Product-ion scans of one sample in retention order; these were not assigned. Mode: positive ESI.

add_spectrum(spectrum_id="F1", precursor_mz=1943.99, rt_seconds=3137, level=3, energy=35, peakList={1842.067: 100.00, 1941.836: 97.90, 1937.459: 88.53, 1928.449: 34.55, 1884.181: 28.49, 1887.114: 27.81, 1939.159: 17.43, 1812.600: 14.71, 1905.558: 14.56, 1936.608: 13.78, 1921.763: 12.31, 1892.223: 8.47, 1929.640: 7.16, 1867.699: 5.70, 1852.119: 5.62, 1940.489: 5.62, 1659.073: 4.72, 1894.313: 4.28})

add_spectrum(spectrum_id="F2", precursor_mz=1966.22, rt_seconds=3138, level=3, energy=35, peakList={1913.200: 100.00, 1951.200: 69.09, 1903.505: 65.28, 1927.956: 51.95, 1923.919: 49.27, 1880.540: 46.61, 1875.239: 45.70, 1932.197: 41.50, 1959.681: 40.11, 1909.787: 33.45, 1944.989: 31.71, 1958.363: 27.76, 1850.289: 23.52, 1886.549: 21.22, 1936.103: 20.56, 1912.147: 17.07, 1956.443: 13.90, 1952.198: 10.56})

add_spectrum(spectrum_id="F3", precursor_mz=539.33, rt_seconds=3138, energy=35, peakList={521.319: 100.00, 455.340: 21.78, 485.403: 20.48, 503.370: 11.47})

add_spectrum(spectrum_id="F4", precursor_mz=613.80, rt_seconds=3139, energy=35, peakList={605.208: 100.00, 604.397: 43.19, 559.480: 40.58, 596.456: 32.74, 433.304: 30.88, 583.463: 28.25, 428.060: 25.44, 524.634: 24.34, 500.900: 23.88, 482.566: 23.45, 340.968: 23.06, 491.060: 20.56, 496.006: 19.64, 399.185: 17.91, 459.556: 17.85, 560.120: 17.85, 541.490: 17.52, 405.327: 16.75})

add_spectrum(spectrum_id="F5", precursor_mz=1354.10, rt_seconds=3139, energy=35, peakList={1320.422: 100.00, 1244.087: 94.04, 1305.173: 64.89, 1337.864: 53.27, 1327.150: 48.83, 1268.541: 46.70, 1331.550: 43.09, 1313.719: 42.33, 1237.172: 34.74, 1299.677: 32.13, 1310.901: 28.27, 1208.442: 27.08, 1289.093: 25.56, 1291.240: 24.99, 1290.047: 24.83, 589.447: 22.08, 1330.824: 20.87, 804.206: 20.76})

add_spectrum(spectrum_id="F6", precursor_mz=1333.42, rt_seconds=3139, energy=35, peakList={1317.182: 100.00, 1304.640: 48.12, 918.715: 45.19, 1151.676: 42.53, 1276.118: 34.08, 1290.623: 34.03, 1078.317: 33.72, 1252.506: 23.82, 736.958: 23.49, 842.194: 20.46, 1017.553: 18.95, 1274.411: 17.04, 608.270: 15.28, 426.865: 15.20, 1254.242: 14.79, 784.532: 11.46, 709.062: 10.05, 1295.692: 9.55})

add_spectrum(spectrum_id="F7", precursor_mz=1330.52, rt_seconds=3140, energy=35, peakList={1314.869: 100.00, 1311.813: 56.35, 1267.845: 40.21, 1314.046: 27.64, 848.312: 17.11, 1291.050: 13.81, 1188.436: 11.15, 373.158: 5.84, 1165.505: 5.35})

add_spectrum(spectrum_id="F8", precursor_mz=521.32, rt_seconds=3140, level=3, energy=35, peakList={455.406: 100.00, 485.359: 68.95, 503.370: 29.91, 467.288: 9.31, 449.320: 3.42, 437.417: 3.18, 443.260: 3.02})

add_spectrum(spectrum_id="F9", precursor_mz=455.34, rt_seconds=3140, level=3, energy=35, peakList={437.371: 100.00})

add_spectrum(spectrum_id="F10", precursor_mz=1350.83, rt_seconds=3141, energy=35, peakList={1322.251: 100.00, 1328.208: 63.18, 1261.419: 63.13, 1311.186: 57.67, 1335.455: 35.79, 768.622: 32.40, 1230.731: 31.71, 992.534: 27.69, 1228.396: 21.72, 804.476: 18.97, 1337.419: 16.91, 763.259: 14.87, 1295.909: 13.90, 859.562: 12.72, 526.221: 11.27, 1156.484: 10.21, 1333.515: 9.37, 891.482: 8.00})

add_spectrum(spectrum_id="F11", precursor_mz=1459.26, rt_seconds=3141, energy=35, peakList={931.558: 100.00, 1302.343: 92.19, 1433.116: 89.60, 1431.730: 83.94, 881.471: 56.64, 1436.691: 50.54, 1359.818: 50.24, 857.497: 37.16, 607.534: 37.13, 1441.084: 36.89, 1262.687: 35.30, 1376.723: 34.11, 800.370: 33.81, 1320.247: 32.76, 1224.672: 30.25, 1429.672: 30.22, 1230.908: 24.63, 930.555: 23.21})

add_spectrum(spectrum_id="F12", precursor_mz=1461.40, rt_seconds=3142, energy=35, peakList={776.641: 100.00, 1343.628: 77.93, 1443.134: 68.65, 1362.147: 66.06, 1417.124: 46.48, 966.413: 39.60, 661.654: 23.33})

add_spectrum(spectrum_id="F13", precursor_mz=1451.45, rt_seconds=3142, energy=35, peakList={1363.930: 100.00, 1404.541: 97.56, 1411.691: 92.19, 1448.266: 16.59})

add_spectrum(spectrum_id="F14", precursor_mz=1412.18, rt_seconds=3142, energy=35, peakList={1367.809: 100.00, 1335.104: 45.61, 1248.633: 38.82, 783.272: 36.18, 1245.582: 30.98, 1050.564: 30.30, 1347.814: 21.56, 1394.463: 21.03, 556.534: 18.44, 989.158: 16.35, 660.701: 12.73, 944.496: 12.16, 787.423: 9.03})

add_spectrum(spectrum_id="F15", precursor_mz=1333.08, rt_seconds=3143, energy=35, peakList={1318.352: 100.00, 1270.458: 60.74, 1296.982: 56.01, 1273.915: 46.70, 1315.242: 31.35, 1199.791: 23.10, 640.402: 16.24, 485.661: 13.10, 498.590: 12.12, 1135.582: 9.02, 1305.560: 8.56, 983.301: 7.31, 1304.398: 6.19, 1095.075: 5.94})

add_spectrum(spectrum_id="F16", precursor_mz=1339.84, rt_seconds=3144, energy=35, peakList={1321.428: 100.00, 357.414: 82.03, 1216.944: 68.31, 410.204: 39.43, 875.992: 23.23, 1310.377: 22.05, 919.542: 16.03, 1322.661: 14.61, 1294.824: 12.74, 1048.770: 11.80, 1073.300: 11.76})

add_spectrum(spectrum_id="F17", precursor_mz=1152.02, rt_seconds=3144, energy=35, peakList={1137.684: 100.00, 1103.833: 89.99, 1136.913: 79.64, 1102.769: 22.89, 1133.301: 19.86, 1116.677: 18.03})

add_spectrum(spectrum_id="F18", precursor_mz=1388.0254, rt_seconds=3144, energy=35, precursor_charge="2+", peakList={1965.334: 100.00, 1994.842: 68.21, 1998.037: 40.43, 1997.238: 39.62, 1983.569: 35.99, 1984.470: 34.67, 1942.707: 30.52, 1947.951: 29.54, 1986.994: 25.78, 1962.523: 25.17, 1928.044: 20.41, 1979.619: 19.87, 1923.488: 16.88, 1972.397: 16.69, 1930.034: 16.30, 1991.000: 15.52, 1994.085: 15.25, 1806.814: 15.23})

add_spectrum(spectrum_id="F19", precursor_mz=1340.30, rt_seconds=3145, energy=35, peakList={1266.599: 100.00, 1306.966: 61.18, 1311.840: 39.14, 1303.012: 37.57, 1211.419: 34.50, 551.049: 31.64, 1231.521: 28.08, 1221.214: 24.89, 1287.701: 23.06, 1220.302: 22.89, 1080.457: 22.84, 1212.071: 22.55, 1221.903: 20.24, 1128.415: 20.02, 733.436: 19.69, 1052.362: 18.65, 953.668: 17.37, 840.951: 16.26})

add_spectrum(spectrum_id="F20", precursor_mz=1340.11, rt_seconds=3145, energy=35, peakList={1306.692: 100.00, 1283.519: 69.14, 1295.425: 38.21, 935.484: 35.33, 955.374: 33.98, 1278.559: 31.32, 929.628: 29.66, 1302.614: 28.86, 1197.923: 27.93, 1195.140: 24.05, 1275.841: 22.86, 1287.696: 21.00, 1289.481: 19.51, 1277.146: 19.04, 920.383: 17.93, 1266.396: 17.91, 1270.402: 16.96, 1274.521: 14.82})

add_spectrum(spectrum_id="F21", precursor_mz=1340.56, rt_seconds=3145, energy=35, peakList={1306.911: 100.00, 1220.400: 50.88, 1266.649: 44.19, 1230.998: 41.43, 1311.254: 36.57, 1270.750: 33.98, 1287.481: 32.52, 1312.049: 29.22, 1277.565: 28.81, 1295.734: 17.40, 1260.494: 16.74, 1248.395: 14.81, 1313.765: 14.81, 1002.200: 12.30, 1299.875: 12.02, 805.433: 11.81, 1257.230: 11.65, 821.480: 11.49})

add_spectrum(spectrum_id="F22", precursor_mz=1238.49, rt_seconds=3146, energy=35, peakList={765.241: 100.00, 1205.026: 75.63, 708.257: 32.98, 758.924: 25.02, 550.865: 25.00, 424.666: 21.04})

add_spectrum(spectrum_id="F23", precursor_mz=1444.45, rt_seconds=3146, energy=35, peakList={721.650: 100.00, 1400.247: 61.87, 439.058: 35.23, 1416.984: 33.40, 586.666: 20.10})

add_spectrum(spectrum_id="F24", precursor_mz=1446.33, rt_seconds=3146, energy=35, peakList={1382.553: 100.00, 1419.471: 68.07, 1061.091: 59.33, 863.674: 51.56, 1314.490: 34.79, 1205.581: 24.77, 1323.354: 19.17, 692.514: 15.81, 554.630: 15.66, 1094.919: 11.87, 1362.946: 9.66, 1052.603: 9.17})

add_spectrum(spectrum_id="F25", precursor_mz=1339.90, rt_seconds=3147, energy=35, peakList={1307.058: 100.00, 1216.635: 59.67, 1220.830: 36.18, 1065.394: 33.94, 1238.821: 31.15, 1321.634: 26.03, 1280.086: 21.59, 547.434: 19.59, 1149.606: 18.65, 1239.856: 18.64, 1213.536: 13.48, 1080.663: 11.61, 1040.114: 9.78})

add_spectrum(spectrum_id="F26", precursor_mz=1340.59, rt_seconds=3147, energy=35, peakList={1192.334: 100.00, 1325.015: 83.45, 1278.124: 71.92, 1232.538: 58.01, 1204.882: 51.07, 1198.761: 42.07, 1079.565: 39.72, 885.704: 35.33, 970.473: 30.52, 1042.702: 28.00, 1307.438: 23.16, 650.381: 21.66, 1231.211: 19.18, 1220.757: 17.27, 1175.901: 17.26, 796.304: 15.28, 1323.287: 14.31, 1299.874: 9.39})

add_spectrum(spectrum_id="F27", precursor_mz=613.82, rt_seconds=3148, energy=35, peakList={603.050: 100.00, 538.209: 48.90, 478.071: 39.38, 605.330: 39.28, 596.402: 33.76, 281.061: 15.49})

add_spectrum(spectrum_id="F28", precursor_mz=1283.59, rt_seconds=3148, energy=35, peakList={1240.901: 100.00, 1255.116: 52.98, 1238.786: 48.63, 1222.590: 41.55, 1035.052: 41.41, 1114.606: 40.26, 1171.091: 37.30, 488.818: 33.57, 1240.089: 25.07, 934.694: 25.05, 1169.023: 24.62, 1231.888: 22.19, 943.494: 16.11, 423.268: 10.83})

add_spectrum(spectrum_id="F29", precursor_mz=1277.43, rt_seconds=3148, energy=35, peakList={1044.587: 100.00, 1045.359: 58.20, 1228.828: 18.86})

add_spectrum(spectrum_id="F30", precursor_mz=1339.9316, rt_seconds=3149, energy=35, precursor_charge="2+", peakList={1936.862: 100.00, 1872.915: 36.21, 1924.534: 24.44, 1966.450: 22.69, 1874.614: 21.89, 1954.358: 19.90, 1518.243: 19.03, 1969.262: 15.52, 1991.677: 14.69, 1879.539: 12.44, 1270.860: 12.01, 966.983: 11.49, 1450.582: 9.95, 1494.460: 9.80, 1821.376: 9.08, 1996.252: 8.83, 1994.226: 8.35, 1984.170: 7.24})

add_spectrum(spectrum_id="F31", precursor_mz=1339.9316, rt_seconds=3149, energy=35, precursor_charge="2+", peakList={1976.136: 100.00, 1959.415: 39.11, 1971.782: 30.59, 1910.167: 20.15, 1960.186: 18.98, 1935.416: 15.23, 1941.906: 13.71, 1983.051: 13.71, 1952.112: 12.28, 1942.704: 11.49, 1999.324: 9.75, 1885.874: 9.01, 1975.011: 8.50, 1851.666: 6.61, 1972.632: 6.56, 1875.736: 6.48, 1769.140: 6.09, 1945.748: 5.91})

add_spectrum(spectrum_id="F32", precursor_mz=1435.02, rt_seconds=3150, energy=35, peakList={1260.688: 100.00, 1314.373: 41.09})

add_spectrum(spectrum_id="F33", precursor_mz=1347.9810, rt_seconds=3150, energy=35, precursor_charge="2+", peakList={1994.267: 100.00, 1962.907: 61.57, 1961.428: 42.90, 1983.891: 38.38, 1975.565: 31.84, 1951.737: 31.25, 1997.957: 26.10, 1914.512: 26.05, 1920.632: 14.95, 1943.901: 13.71, 1973.425: 12.67, 1923.400: 12.51, 1953.700: 10.36, 1880.844: 10.00, 1890.261: 9.83, 1989.874: 8.83, 1972.594: 8.14, 1942.374: 5.91})

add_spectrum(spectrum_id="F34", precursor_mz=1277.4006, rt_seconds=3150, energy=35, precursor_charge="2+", peakList={1994.466: 100.00, 1928.528: 54.69, 1934.864: 53.47, 1946.947: 47.49, 1910.271: 35.72, 1987.341: 33.15, 1930.209: 30.20, 1989.268: 27.32, 1888.085: 19.64, 1998.763: 18.85, 1969.786: 15.44, 1892.097: 13.51, 1968.100: 10.54, 1996.247: 10.11, 1895.654: 9.44, 1963.935: 8.26, 1915.264: 6.41, 1916.487: 5.76})

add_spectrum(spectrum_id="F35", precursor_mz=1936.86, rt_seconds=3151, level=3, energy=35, peakList={1874.882: 100.00, 1916.125: 96.73, 1841.115: 60.11, 1932.891: 27.32, 1870.674: 9.25, 1926.178: 7.74, 1903.510: 5.00, 1880.083: 4.26, 1835.842: 3.42, 1904.349: 3.34})

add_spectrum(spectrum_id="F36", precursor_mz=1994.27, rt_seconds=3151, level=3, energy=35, peakList={1990.522: 100.00, 1883.354: 81.64, 1940.497: 55.18, 1962.841: 49.98, 1992.396: 30.52, 1967.018: 27.39, 1979.949: 24.67, 1934.838: 19.98, 1919.219: 14.58, 1944.160: 10.93, 1908.914: 10.50, 1986.588: 5.36, 1961.841: 4.25, 1950.982: 4.13, 1873.786: 3.49, 1901.362: 3.05, 1874.600: 3.03})

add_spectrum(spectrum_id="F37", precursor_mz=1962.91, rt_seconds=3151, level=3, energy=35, peakList={1895.283: 100.00, 1902.366: 57.76, 1959.548: 55.22, 1918.332: 52.64, 1905.880: 52.29, 1956.281: 29.61, 1819.267: 15.16, 1941.181: 13.44, 1946.339: 12.07, 1919.384: 11.29, 1914.631: 10.92, 1930.930: 8.78, 1777.591: 4.31, 1882.869: 3.80, 1756.104: 3.70, 1927.488: 3.54})

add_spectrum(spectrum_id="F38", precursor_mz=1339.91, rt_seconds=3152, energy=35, peakList={1252.805: 100.00, 1313.740: 43.99, 1220.155: 42.50, 1247.583: 42.31, 1067.011: 36.57, 1306.755: 32.52, 1278.961: 26.42, 1200.533: 24.93, 1276.785: 23.19, 1287.204: 21.53, 1151.352: 18.90, 1271.121: 18.13, 797.277: 17.38, 698.471: 14.83, 655.416: 14.64, 1176.276: 12.13, 1211.505: 11.92, 921.297: 9.84})

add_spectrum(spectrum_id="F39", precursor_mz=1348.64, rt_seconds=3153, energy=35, peakList={1187.481: 100.00, 1331.482: 97.90, 1274.938: 93.12, 1279.498: 77.69, 1236.969: 77.05, 1231.139: 63.92, 923.224: 63.67, 1192.906: 63.04, 1038.837: 62.89, 1271.146: 61.13, 1246.737: 60.50, 1215.046: 59.52, 1328.322: 57.32, 1227.740: 56.74, 1236.073: 55.96, 1330.369: 50.88, 1287.363: 38.04, 1228.685: 37.06})

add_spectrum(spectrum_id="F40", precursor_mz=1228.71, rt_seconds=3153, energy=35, peakList={1047.590: 100.00, 1201.384: 63.57, 1077.875: 50.39, 537.776: 43.75, 624.106: 39.26, 1153.290: 23.67, 599.399: 21.15, 993.183: 20.62, 651.034: 19.57, 550.760: 18.92, 960.484: 13.64, 1059.629: 13.60, 847.318: 10.45, 1104.189: 9.77, 706.931: 9.01, 664.399: 9.00, 484.044: 8.97})

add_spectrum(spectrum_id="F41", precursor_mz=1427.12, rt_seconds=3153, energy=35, peakList={1410.840: 100.00, 1349.670: 71.00, 436.092: 32.23, 1413.268: 24.98, 1412.207: 24.29, 1366.982: 23.91, 1311.807: 21.36, 890.563: 20.80, 1404.321: 14.03, 1196.483: 7.98, 1142.591: 4.41})

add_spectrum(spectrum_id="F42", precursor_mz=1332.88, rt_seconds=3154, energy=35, peakList={1304.273: 100.00, 1301.426: 51.37, 1263.987: 40.23, 1166.196: 26.86, 1305.914: 25.90, 809.510: 20.30, 686.310: 19.64, 711.199: 19.60, 1264.909: 17.14, 1215.452: 11.79, 446.135: 10.00, 1293.664: 9.33, 1074.720: 8.97, 1159.197: 6.58, 1047.534: 6.57})

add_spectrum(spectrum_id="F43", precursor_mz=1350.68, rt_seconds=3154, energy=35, peakList={664.464: 100.00, 1277.314: 97.41, 1163.441: 94.09, 1268.910: 91.41, 699.405: 87.94, 1232.941: 86.28, 1334.148: 80.27, 1328.480: 77.98, 1126.875: 75.15, 1132.450: 69.43, 1314.402: 50.73, 980.660: 40.26, 1041.734: 34.57, 1320.674: 33.06, 1332.746: 32.74, 465.213: 30.76, 847.622: 28.39, 1331.987: 26.88})

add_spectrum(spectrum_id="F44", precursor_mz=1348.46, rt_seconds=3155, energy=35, peakList={1302.565: 100.00, 1279.283: 73.83, 1332.253: 39.67, 1099.441: 39.06, 1003.300: 39.04, 1281.858: 35.50, 1231.280: 30.10, 1232.029: 27.59, 1203.218: 26.46, 1228.589: 19.40, 1315.700: 16.93, 1184.070: 15.89, 1173.887: 8.75, 797.120: 6.94})

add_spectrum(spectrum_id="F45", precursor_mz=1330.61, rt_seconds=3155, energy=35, peakList={1311.880: 100.00, 1178.907: 60.40, 1170.451: 41.77, 869.464: 40.48, 649.084: 39.70, 552.676: 19.92, 1217.122: 18.90, 763.893: 12.94, 954.426: 12.65, 1095.408: 10.58, 852.266: 9.99})

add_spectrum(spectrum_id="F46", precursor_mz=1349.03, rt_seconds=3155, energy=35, peakList={1237.191: 100.00, 1263.759: 92.72, 1328.246: 89.11, 1330.381: 83.79, 1251.040: 77.29, 1279.993: 73.34, 1315.819: 70.41, 1221.915: 64.94, 1273.837: 56.30, 1317.328: 53.47, 1270.688: 47.68, 1238.125: 45.46, 1245.577: 43.02, 838.553: 42.02, 1070.553: 41.75, 1322.852: 38.40, 1274.883: 37.06, 1243.569: 36.89})

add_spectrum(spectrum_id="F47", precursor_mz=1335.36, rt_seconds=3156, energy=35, peakList={1314.135: 100.00, 1239.280: 65.38, 1317.242: 41.09, 1322.123: 29.08, 1290.924: 26.46, 620.230: 23.08, 1262.574: 23.05, 1318.472: 20.08, 1105.345: 15.00, 771.213: 14.94, 1122.984: 10.13, 1244.696: 8.17, 1223.291: 7.29})

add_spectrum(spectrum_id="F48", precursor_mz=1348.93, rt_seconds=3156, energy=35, peakList={1275.999: 100.00, 1270.823: 99.41, 1275.161: 93.02, 1315.509: 74.85, 1185.418: 61.87, 1320.408: 61.38, 802.674: 60.16, 1273.553: 54.59, 1232.714: 50.63, 828.560: 49.68, 1258.850: 47.95, 909.450: 44.48, 1104.808: 43.55, 1294.305: 42.58, 1139.660: 39.18, 1231.611: 35.79, 1262.284: 33.47, 1322.447: 30.54})

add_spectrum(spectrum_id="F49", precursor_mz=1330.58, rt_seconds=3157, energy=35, peakList={1313.625: 100.00, 1271.534: 73.14, 1307.893: 68.07, 1266.043: 66.41, 667.719: 52.88, 1280.692: 37.62, 1170.508: 32.40, 1016.293: 28.10, 1116.935: 26.61, 1272.768: 24.78, 1302.919: 22.60, 991.878: 19.64, 1046.784: 19.15, 1273.599: 15.41, 1276.803: 7.47})

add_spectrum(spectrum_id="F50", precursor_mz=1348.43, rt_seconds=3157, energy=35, peakList={1328.587: 100.00, 1216.499: 53.81, 1026.064: 44.70, 500.604: 36.18, 1097.553: 22.39, 837.078: 19.06, 1329.580: 16.24, 995.721: 11.18, 1282.425: 9.04})

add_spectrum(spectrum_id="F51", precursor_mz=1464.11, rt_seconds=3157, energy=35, peakList={1447.043: 100.00, 1305.571: 45.48, 460.133: 41.09, 1445.362: 36.16})

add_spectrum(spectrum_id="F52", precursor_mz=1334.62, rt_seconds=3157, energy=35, peakList={946.376: 100.00, 528.174: 53.52})

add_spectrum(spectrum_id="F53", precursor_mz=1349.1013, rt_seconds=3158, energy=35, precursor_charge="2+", peakList={1999.494: 100.00, 1885.105: 54.10, 1989.004: 52.29, 1910.234: 30.96, 1958.820: 23.96, 1986.199: 19.21, 1237.193: 14.89, 1930.161: 14.73, 1987.784: 10.71, 1954.992: 9.61, 1583.853: 9.56, 1957.843: 9.00, 1922.694: 8.53, 1966.859: 7.39, 1275.148: 7.35, 1874.905: 7.03, 1288.010: 6.88, 1494.332: 6.77})

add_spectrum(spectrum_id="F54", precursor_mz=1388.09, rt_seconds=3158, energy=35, peakList={1372.084: 100.00, 1307.291: 72.17, 1363.614: 43.90, 657.184: 35.01, 1163.471: 31.42, 594.434: 29.03, 939.317: 25.27, 914.503: 25.15})

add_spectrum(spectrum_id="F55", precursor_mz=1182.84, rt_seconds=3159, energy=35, peakList={829.549: 100.00, 633.901: 85.64, 510.281: 68.70, 1054.295: 56.88, 1138.804: 55.76})

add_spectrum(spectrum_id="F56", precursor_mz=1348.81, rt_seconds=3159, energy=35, peakList={1327.919: 100.00, 1333.730: 96.00, 1279.779: 56.88, 1294.899: 48.27, 1152.046: 46.68, 1200.028: 45.21, 1282.653: 42.77, 1279.129: 38.96, 1222.645: 36.69, 1237.610: 30.27, 1309.786: 29.86, 967.276: 27.29, 1238.619: 26.54, 1086.237: 24.15, 755.581: 23.17, 802.601: 22.06, 1272.484: 19.30, 1326.929: 18.10})

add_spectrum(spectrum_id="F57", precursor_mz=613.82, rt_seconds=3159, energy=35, peakList={417.167: 100.00, 595.575: 97.02, 415.136: 75.29, 518.374: 52.83, 516.447: 51.81, 559.695: 40.45, 604.856: 39.28, 577.044: 39.06, 597.533: 29.57, 577.657: 27.00, 293.342: 19.95, 568.308: 19.90, 576.259: 18.24, 481.502: 17.58, 587.135: 16.06, 506.177: 15.73, 540.982: 14.45, 563.689: 13.81})

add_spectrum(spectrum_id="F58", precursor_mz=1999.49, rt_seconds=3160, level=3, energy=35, peakList={1971.019: 100.00, 1892.161: 18.25, 1928.456: 12.34, 1930.473: 9.46, 1863.836: 8.38, 1957.039: 8.08, 1840.933: 7.39, 1990.097: 6.93, 1962.187: 6.25, 1816.271: 6.23, 1961.040: 5.85, 1887.572: 5.44, 1979.525: 5.24, 1997.066: 5.04, 1981.660: 4.97, 1984.954: 4.82, 1988.489: 4.59, 1989.270: 4.58})

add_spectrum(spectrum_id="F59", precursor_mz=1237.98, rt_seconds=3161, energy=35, peakList={1181.794: 100.00, 1058.987: 61.13, 1165.269: 23.47})

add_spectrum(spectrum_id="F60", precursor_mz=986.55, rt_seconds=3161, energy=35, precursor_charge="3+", peakList={1993.443: 100.00, 1948.992: 50.83, 1982.285: 39.11, 1987.836: 34.40, 1986.199: 18.40, 1943.667: 14.84, 1994.685: 14.18, 1958.075: 13.43, 1938.758: 12.10, 1975.781: 10.42, 1961.214: 6.11, 1913.342: 4.99, 1870.094: 4.19, 1933.357: 3.58, 1866.296: 3.38, 1945.135: 3.34})

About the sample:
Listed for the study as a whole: food metagenome, blank sample
Instrument: LTQ-FT (Thermo Fisher Scientific)
Sample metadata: organism: food metagenome; food: Bread
Dataset: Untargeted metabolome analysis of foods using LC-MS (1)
